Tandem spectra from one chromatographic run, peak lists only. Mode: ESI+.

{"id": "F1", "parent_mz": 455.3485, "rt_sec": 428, "peak_list": [[133.085,0.23],[177.111,0.18],[327.758,0.10],[340.210,0.13],[348.720,0.12],[438.316,0.14],[446.831,1.00],[447.335,0.59],[447.833,0.16],[448.337,0.12],[449.309,0.53],[449.813,0.32],[450.310,0.13],[455.345,0.59]]}

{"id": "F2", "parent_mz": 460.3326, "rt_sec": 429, "peak_list": [[133.084,0.28],[177.109,0.39],[232.132,0.17],[351.203,0.20],[351.694,0.21],[362.226,0.18],[449.308,1.00],[449.812,0.61],[450.311,0.51],[450.808,0.21],[457.348,0.18],[457.819,0.55],[458.324,0.50],[458.831,0.26]]}

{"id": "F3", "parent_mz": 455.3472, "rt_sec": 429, "peak_list": [[102.068,0.11],[133.086,0.09],[177.110,0.14],[340.215,0.15],[340.707,0.10],[348.720,0.14],[438.823,0.08],[446.832,1.00],[447.331,0.35],[447.833,0.24],[449.309,0.56],[449.810,0.23],[450.313,0.09],[455.342,0.68]]}

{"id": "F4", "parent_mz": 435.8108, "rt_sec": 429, "peak_list": [[133.087,0.41],[177.110,0.26],[243.151,0.18],[276.156,0.15],[318.199,0.18],[329.182,0.30],[340.208,0.14],[424.818,0.35],[425.327,0.15],[425.822,0.14],[427.296,1.00],[427.801,0.24],[433.337,0.17],[435.808,0.26]]}

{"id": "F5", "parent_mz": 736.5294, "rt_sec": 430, "peak_list": [[160.016,0.07],[213.118,0.07],[283.259,0.08],[311.288,0.11],[337.085,0.08],[349.119,0.08],[447.292,0.07],[490.769,0.07],[503.295,0.07],[557.829,0.07],[687.845,0.07],[730.466,0.07],[732.439,0.09],[736.525,1.00]]}

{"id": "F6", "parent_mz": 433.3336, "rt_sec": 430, "peak_list": [[133.086,0.25],[276.157,0.15],[318.189,0.15],[326.710,0.14],[329.185,0.15],[371.780,0.10],[416.306,0.12],[424.818,0.63],[425.319,0.52],[425.823,0.16],[427.296,1.00],[427.796,0.71],[428.305,0.14],[433.330,0.37]]}

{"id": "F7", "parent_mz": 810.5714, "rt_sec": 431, "peak_list": [[133.083,0.04],[155.102,0.05],[155.176,0.05],[156.074,0.04],[277.091,0.05],[327.945,0.05],[453.258,0.04],[496.259,0.05],[569.317,0.06],[681.975,0.05],[782.628,0.05],[806.605,0.21],[808.610,0.05],[810.560,1.00]]}

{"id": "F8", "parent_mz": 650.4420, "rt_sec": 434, "peak_list": [[111.043,0.13],[283.263,1.00],[284.263,0.17],[311.294,0.16],[337.103,0.65],[338.103,0.33],[438.237,0.10],[526.756,0.09],[641.921,0.24],[644.065,0.13],[644.896,0.10],[647.423,0.19],[648.431,0.15],[650.439,0.65]]}

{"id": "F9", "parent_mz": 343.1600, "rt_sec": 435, "peak_list": [[105.034,0.17],[163.075,1.00],[164.079,0.13],[327.077,0.06]]}

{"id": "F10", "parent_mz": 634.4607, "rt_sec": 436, "peak_list": [[133.087,0.10],[215.087,0.05],[271.195,0.05],[283.262,0.17],[284.265,0.06],[311.295,0.18],[312.296,0.05],[463.251,0.08],[622.883,0.05],[630.900,0.08],[631.412,0.14],[631.510,0.11],[632.503,0.06],[634.457,1.00]]}

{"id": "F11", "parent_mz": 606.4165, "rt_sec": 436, "peak_list": [[109.103,0.04],[111.042,0.03],[133.085,0.06],[177.112,0.04],[283.262,0.76],[284.267,0.11],[311.290,0.04],[597.903,0.16],[598.400,0.12],[600.377,0.07],[603.712,0.05],[604.041,0.04],[604.404,0.04],[606.414,1.00]]}

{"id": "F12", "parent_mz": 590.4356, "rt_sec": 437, "peak_list": [[177.112,0.08],[269.144,0.06],[283.264,0.51],[284.263,0.13],[285.269,0.08],[311.294,0.07],[349.187,0.08],[391.193,0.07],[490.959,0.06],[586.881,0.08],[587.383,0.10],[587.876,0.13],[588.372,0.14],[590.432,1.00]]}

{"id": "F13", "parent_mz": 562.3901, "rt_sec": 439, "peak_list": [[133.086,0.05],[283.262,0.75],[284.264,0.13],[311.293,0.04],[553.875,0.30],[554.378,0.18],[554.871,0.07],[555.382,0.04],[556.350,0.09],[556.852,0.18],[556.907,0.03],[557.359,0.04],[560.366,0.04],[562.385,1.00]]}

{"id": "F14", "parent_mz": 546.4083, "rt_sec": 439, "peak_list": [[175.096,0.10],[177.115,0.17],[239.237,0.09],[252.124,0.07],[283.263,0.67],[284.264,0.31],[285.265,0.10],[287.153,0.07],[332.189,0.08],[534.832,0.08],[535.346,0.11],[542.850,0.09],[543.853,0.09],[546.406,1.00]]}

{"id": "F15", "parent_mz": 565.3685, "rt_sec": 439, "peak_list": [[133.085,0.06],[283.262,1.00],[284.265,0.34],[349.182,0.08],[553.870,0.12],[554.373,0.25],[554.869,0.09],[556.352,0.14],[556.853,0.12],[557.359,0.07],[562.387,0.31],[562.887,0.37],[563.390,0.26],[565.366,0.48]]}

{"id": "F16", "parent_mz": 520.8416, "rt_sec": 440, "peak_list": [[99.040,0.07],[283.262,1.00],[284.265,0.27],[285.275,0.05],[509.845,0.26],[510.346,0.15],[510.848,0.14],[512.322,0.31],[512.825,0.15],[513.330,0.06],[517.352,0.05],[518.360,0.36],[518.860,0.22],[520.837,0.58]]}

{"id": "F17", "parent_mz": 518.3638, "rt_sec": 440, "peak_list": [[283.263,1.00],[284.266,0.23],[285.275,0.05],[393.206,0.04],[509.848,0.36],[510.351,0.21],[510.849,0.13],[512.327,0.20],[512.824,0.23],[513.333,0.04],[515.261,0.05],[518.359,0.44]]}

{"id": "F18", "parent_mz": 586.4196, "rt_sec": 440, "peak_list": [[133.086,0.07],[177.112,0.07],[199.124,0.06],[283.263,0.81],[284.268,0.23],[311.292,0.15],[576.397,0.07],[577.909,0.19],[578.406,0.14],[580.390,0.08],[583.031,0.09],[583.378,0.07],[584.473,0.12],[586.414,1.00]]}

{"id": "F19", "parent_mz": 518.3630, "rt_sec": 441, "peak_list": [[111.043,0.11],[155.068,0.12],[177.088,0.12],[177.108,0.11],[283.264,1.00],[501.330,0.13],[509.849,0.67],[510.351,0.35],[510.849,0.13],[512.325,0.29],[512.825,0.21],[515.262,0.16],[516.269,0.12],[518.363,0.49]]}

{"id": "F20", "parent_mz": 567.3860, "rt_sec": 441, "peak_list": [[133.084,0.12],[177.118,0.09],[283.263,1.00],[284.267,0.32],[397.197,0.08],[416.332,0.08],[483.336,0.08],[555.885,0.10],[556.388,0.10],[558.869,0.11],[564.401,0.68],[564.902,0.55],[565.406,0.31],[567.380,0.52]]}

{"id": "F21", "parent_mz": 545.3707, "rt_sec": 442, "peak_list": [[133.083,0.10],[283.263,1.00],[284.265,0.23],[333.198,0.04],[533.882,0.18],[534.373,0.17],[534.879,0.08],[536.356,0.19],[536.856,0.05],[542.388,0.32],[542.890,0.47],[543.391,0.19],[545.369,0.38]]}

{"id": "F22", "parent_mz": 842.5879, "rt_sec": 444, "peak_list": [[95.047,0.05],[133.084,0.07],[137.055,0.05],[283.084,0.05],[283.261,1.00],[284.266,0.15],[311.297,0.11],[335.037,0.05],[399.198,0.05],[819.512,0.06],[825.551,0.11],[826.550,0.06],[831.514,0.06],[842.583,0.85]]}

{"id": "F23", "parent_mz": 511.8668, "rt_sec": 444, "peak_list": [[191.187,0.11],[203.182,0.08],[215.090,0.13],[232.125,0.09],[283.264,1.00],[284.264,0.27],[285.261,0.09],[320.197,0.12],[348.752,0.08],[363.276,0.11],[435.361,0.10],[453.342,0.09],[509.329,0.13],[509.824,0.10]]}

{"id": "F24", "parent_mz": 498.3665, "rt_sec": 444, "peak_list": [[283.263,1.00],[284.265,0.18],[489.849,0.31],[490.354,0.30],[490.853,0.10],[492.329,0.36],[492.832,0.11],[493.333,0.09],[498.362,0.45]]}

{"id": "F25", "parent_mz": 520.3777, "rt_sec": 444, "peak_list": [[97.103,0.08],[222.771,0.09],[230.151,0.09],[240.111,0.08],[283.263,1.00],[284.269,0.16],[337.147,0.09],[436.364,0.09],[478.301,0.08],[505.859,0.08],[511.859,0.33],[512.008,0.08],[514.337,0.32],[520.377,0.48]]}

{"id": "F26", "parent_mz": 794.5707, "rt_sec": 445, "peak_list": [[133.085,0.07],[177.109,0.04],[253.177,0.04],[283.265,0.26],[284.267,0.04],[311.294,0.06],[457.322,0.06],[473.651,0.05],[613.442,0.04],[766.972,0.04],[781.530,0.06],[791.619,0.05],[792.655,0.04],[794.567,1.00]]}

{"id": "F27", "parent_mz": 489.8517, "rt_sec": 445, "peak_list": [[136.121,0.07],[199.124,0.07],[214.915,0.08],[283.261,1.00],[284.269,0.34],[320.688,0.08],[348.763,0.08],[370.726,0.12],[373.272,0.08],[479.319,0.08],[481.322,0.08],[482.847,0.10],[488.275,0.08],[489.848,0.33]]}

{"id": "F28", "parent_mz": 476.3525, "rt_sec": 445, "peak_list": [[196.084,0.05],[239.236,0.05],[277.145,0.05],[283.262,1.00],[284.266,0.36],[285.267,0.05],[467.839,0.43],[468.340,0.12],[468.842,0.07],[469.339,0.05],[470.313,0.41],[470.815,0.24],[471.319,0.07],[476.350,0.21]]}

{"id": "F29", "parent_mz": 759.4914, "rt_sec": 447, "peak_list": [[155.065,0.05],[156.077,0.06],[194.938,0.05],[283.260,0.11],[305.162,0.05],[311.292,0.10],[312.296,0.09],[486.138,0.06],[617.724,0.06],[700.469,0.05],[753.501,0.06],[755.464,0.05],[756.530,0.06],[759.486,1.00]]}

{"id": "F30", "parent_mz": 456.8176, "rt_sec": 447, "peak_list": [[162.070,0.10],[219.103,0.15],[239.236,0.13],[283.264,1.00],[284.262,0.31],[321.124,0.12],[445.816,0.27],[446.828,0.11],[448.298,0.34],[448.804,0.17],[454.337,0.14],[454.841,0.11],[455.311,0.13],[456.816,0.27]]}

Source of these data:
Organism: Homo sapiens
Acquired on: maXis
Material: skin swab
Data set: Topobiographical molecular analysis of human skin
